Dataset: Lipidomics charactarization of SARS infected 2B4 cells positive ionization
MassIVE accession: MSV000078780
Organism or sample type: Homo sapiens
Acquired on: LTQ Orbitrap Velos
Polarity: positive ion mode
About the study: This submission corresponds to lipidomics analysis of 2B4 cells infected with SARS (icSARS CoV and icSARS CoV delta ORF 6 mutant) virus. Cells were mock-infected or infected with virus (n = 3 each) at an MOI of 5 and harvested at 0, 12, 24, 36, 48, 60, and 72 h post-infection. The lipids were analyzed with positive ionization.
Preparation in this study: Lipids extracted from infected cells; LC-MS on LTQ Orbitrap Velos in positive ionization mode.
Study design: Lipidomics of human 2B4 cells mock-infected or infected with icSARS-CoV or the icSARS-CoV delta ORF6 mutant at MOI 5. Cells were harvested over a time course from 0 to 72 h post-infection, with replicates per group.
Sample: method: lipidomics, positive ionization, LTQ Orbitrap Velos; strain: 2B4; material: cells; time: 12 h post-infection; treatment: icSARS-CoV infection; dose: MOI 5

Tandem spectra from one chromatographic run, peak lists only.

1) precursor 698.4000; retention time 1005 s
{"moz": [152.9287, 196.9865, 209.0413, 235.1017, 240.9926, 247.1381, 255.0932, 283.0399, 285.0209, 291.1719, 292.2553, 317.1798, 329.0763, 335.1983, 373.1929, 423.2645, 555.2253, 681.3561],
 "abundance": [254, 74, 57, 61, 91, 132, 78, 57, 419, 531, 55, 63, 161, 317, 78, 54, 507, 999]}

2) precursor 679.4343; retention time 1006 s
{"moz": [239.1178, 252.1443, 296.1858, 340.2104, 384.2512, 396.2990, 427.3347, 440.3325, 471.3352, 484.3719, 515.3551, 528.4035, 545.3395, 572.4371, 588.4420, 603.3910, 616.4188, 662.4639],
 "abundance": [229, 179, 614, 329, 253, 206, 300, 573, 398, 192, 384, 999, 213, 182, 421, 173, 246, 531]}

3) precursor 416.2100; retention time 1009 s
{"moz": [119.0545, 120.0347, 126.9516, 133.0229, 277.0931, 278.0943, 295.1101, 296.0797, 397.2253, 398.2412, 399.2502],
 "abundance": [999, 571, 86, 63, 48, 64, 181, 252, 50, 101, 125]}

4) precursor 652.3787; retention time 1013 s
{"moz": [150.9715, 165.0558, 184.0388, 195.0196, 209.0882, 233.1471, 239.0121, 247.1679, 253.1139, 259.1418, 283.0618, 291.2176, 327.0636, 335.2229, 509.2451, 597.3821, 634.5579, 635.3972],
 "abundance": [372, 113, 85, 88, 151, 67, 101, 99, 67, 199, 437, 500, 189, 324, 999, 74, 160, 762]}

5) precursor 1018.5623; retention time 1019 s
{"moz": [335.8029, 493.3228, 549.3154, 691.7065, 770.3380, 777.3952, 833.4945, 837.1131, 876.4302, 883.0240, 895.6949, 933.3170, 972.5789, 974.6077, 980.7946, 983.2485, 1000.5099, 1001.5422],
 "abundance": [95, 228, 597, 104, 99, 584, 999, 100, 105, 113, 119, 160, 110, 155, 170, 351, 333, 795]}

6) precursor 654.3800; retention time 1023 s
{"moz": [150.9321, 152.9413, 209.0445, 233.0765, 259.1123, 283.0442, 285.0302, 291.1756, 292.1656, 329.0629, 335.2004, 336.2040, 510.1988, 511.1964, 597.3448, 598.3405, 636.3705, 637.3490],
 "abundance": [230, 368, 181, 270, 244, 170, 499, 629, 230, 189, 421, 161, 391, 999, 429, 375, 482, 998]}

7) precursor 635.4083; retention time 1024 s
{"moz": [239.0780, 252.1018, 296.1516, 310.1439, 340.1818, 383.2585, 396.2628, 427.2818, 441.3066, 471.2961, 484.3416, 487.2795, 528.4001, 544.3641, 559.3319, 572.3725, 617.4271, 618.4118],
 "abundance": [178, 182, 462, 192, 389, 152, 233, 254, 302, 573, 831, 215, 173, 299, 273, 221, 442, 999]}

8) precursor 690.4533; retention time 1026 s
{"moz": [184.0021, 305.1979, 447.3651, 505.4424, 549.5044, 556.4036, 561.2704, 587.3968, 617.3637, 629.0956, 630.3363, 634.4384, 644.3268, 654.4833, 655.4354, 660.4251, 672.3221, 673.3679],
 "abundance": [395, 123, 170, 141, 166, 100, 109, 639, 271, 116, 105, 132, 124, 151, 189, 289, 999, 817]}

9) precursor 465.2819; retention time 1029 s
{"moz": [237.1001, 353.2169, 391.2864, 409.1927, 419.2706, 437.2710, 447.2913],
 "abundance": [55, 134, 108, 61, 54, 999, 194]}

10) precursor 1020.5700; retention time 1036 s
{"moz": [265.2356, 266.1931, 493.2103, 494.3129, 495.3334, 549.4368, 550.2993, 551.3336, 777.5084, 778.4203, 779.4873, 795.5749, 833.4542, 834.5568, 835.4742, 1002.4259, 1003.5844],
 "abundance": [105, 48, 196, 332, 102, 108, 265, 231, 192, 582, 999, 40, 113, 281, 867, 87, 449]}

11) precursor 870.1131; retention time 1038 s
{"moz": [339.9420, 496.0655, 514.0355, 853.1268],
 "abundance": [151, 999, 76, 181]}

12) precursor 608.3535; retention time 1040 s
{"moz": [150.9660, 165.0202, 194.9831, 209.0700, 238.9967, 253.0882, 283.0421, 291.1922, 327.0772, 335.2057, 465.1464, 465.7616, 552.3315, 590.5601, 591.3528],
 "abundance": [227, 93, 54, 87, 64, 66, 291, 288, 60, 126, 999, 46, 66, 45, 474]}

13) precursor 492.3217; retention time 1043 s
{"moz": [351.2835, 363.1453, 419.2257, 436.2475, 474.3159, 475.3040],
 "abundance": [66, 114, 999, 138, 101, 554]}

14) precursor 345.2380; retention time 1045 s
{"moz": [233.0757, 245.1238, 289.1367, 313.1955, 315.2090, 317.2128, 326.2881, 327.2195],
 "abundance": [137, 999, 168, 192, 154, 40, 71, 490]}

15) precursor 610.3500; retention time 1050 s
{"moz": [121.0643, 133.0854, 147.0797, 151.0150, 152.0184, 153.0120, 165.0903, 197.0379, 209.1163, 247.2046, 248.2083, 291.2306, 292.2338],
 "abundance": [233, 42, 73, 283, 72, 999, 254, 55, 71, 207, 41, 269, 44]}

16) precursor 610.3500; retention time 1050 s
{"moz": [150.9598, 152.9603, 165.0327, 209.0642, 240.9990, 253.0693, 283.0479, 284.0592, 285.0468, 291.1987, 292.1820, 329.0874, 335.1984, 465.1513, 466.2073, 467.1682, 592.3810, 593.3257],
 "abundance": [50, 229, 96, 94, 50, 73, 52, 42, 295, 287, 51, 70, 134, 64, 181, 999, 109, 496]}

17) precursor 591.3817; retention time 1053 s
{"moz": [208.1035, 239.1315, 252.1568, 296.1858, 334.2222, 383.2879, 427.3066, 440.3300, 443.2676, 457.2995, 471.3137, 484.4006, 485.3675, 500.3795, 515.3800, 528.3448, 573.4005, 574.4010],
 "abundance": [96, 197, 96, 520, 156, 202, 537, 999, 106, 186, 104, 116, 286, 178, 491, 232, 116, 397]}

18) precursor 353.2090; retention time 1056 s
{"moz": [213.0704, 227.0865, 241.0638, 269.1393, 283.1369, 297.1264, 297.7499, 311.1812, 315.2245, 317.2686, 325.2043, 335.2516, 336.2705, 353.2086],
 "abundance": [40, 65, 111, 125, 72, 999, 41, 47, 80, 50, 81, 487, 161, 205]}

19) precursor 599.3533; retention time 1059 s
{"moz": [221.0641, 313.2467, 323.1396, 347.2543, 395.1979, 437.2310, 543.3018, 544.3212, 581.2743, 582.3187],
 "abundance": [180, 62, 43, 45, 84, 355, 999, 51, 159, 131]}

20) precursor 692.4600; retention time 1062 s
{"moz": [184.0237, 235.0421, 291.2157, 335.2996, 507.4261, 545.3308, 549.2632, 563.3687, 578.2194, 601.3817, 618.4182, 619.3937, 632.5065, 657.4363, 674.3972, 675.4355],
 "abundance": [260, 80, 98, 71, 77, 55, 48, 208, 44, 287, 138, 582, 118, 343, 306, 999]}

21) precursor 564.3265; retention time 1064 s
{"moz": [150.9890, 209.0654, 283.0606, 291.2095, 335.2416, 421.1628, 547.3088],
 "abundance": [125, 80, 96, 51, 47, 999, 220]}

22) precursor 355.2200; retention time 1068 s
{"moz": [91.0570, 203.1057, 249.1439, 266.9967, 268.9770, 281.1286, 285.0081, 298.1500, 299.1610, 316.2310, 319.2226, 327.2298, 337.2148],
 "abundance": [108, 41, 52, 47, 83, 47, 999, 84, 110, 43, 110, 133, 114]}

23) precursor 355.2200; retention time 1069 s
{"moz": [144.0311, 255.1453, 267.0577, 281.1297, 285.1147, 299.1630, 309.1497, 311.2372, 319.2365, 327.2187, 337.2247, 338.2518],
 "abundance": [46, 64, 134, 66, 47, 704, 57, 104, 126, 236, 999, 53]}

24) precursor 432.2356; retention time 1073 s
{"moz": [288.2159, 316.3523, 320.9559, 322.9280, 361.2327, 362.2969, 376.2303, 386.2625, 413.3322, 414.2493, 415.2048, 416.0189],
 "abundance": [46, 45, 102, 70, 146, 54, 79, 50, 66, 366, 999, 180]}

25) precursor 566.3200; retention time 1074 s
{"moz": [121.0642, 147.0796, 151.0148, 153.0118, 165.0901, 197.0378, 209.1161, 247.2043, 291.2304],
 "abundance": [270, 61, 135, 999, 226, 46, 91, 145, 175]}

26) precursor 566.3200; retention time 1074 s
{"moz": [152.9645, 209.0572, 285.0370, 291.1858, 335.2156, 422.2249, 423.1428, 549.3209],
 "abundance": [116, 80, 100, 52, 47, 80, 999, 253]}

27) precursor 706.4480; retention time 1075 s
{"moz": [183.9971, 559.3842, 577.2957, 615.3810, 633.3494, 634.0014, 688.5250, 689.4751],
 "abundance": [164, 65, 269, 390, 999, 54, 107, 99]}

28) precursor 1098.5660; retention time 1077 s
{"moz": [419.1858, 569.3575, 703.3554, 853.4695, 987.5721],
 "abundance": [155, 105, 999, 142, 874]}

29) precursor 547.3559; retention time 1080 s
{"moz": [290.1787, 339.2546, 352.2626, 366.2800, 371.2697, 378.2309, 383.2413, 396.3073, 399.2384, 413.2637, 424.3250, 427.2659, 440.4096, 441.3391, 456.3336, 471.3528, 484.3451, 530.3864],
 "abundance": [88, 112, 98, 118, 79, 269, 311, 425, 132, 177, 177, 128, 88, 777, 86, 999, 317, 465]}

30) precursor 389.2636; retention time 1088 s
{"moz": [129.0299, 315.2007, 319.1267, 333.1115, 343.1862],
 "abundance": [175, 999, 88, 81, 100]}
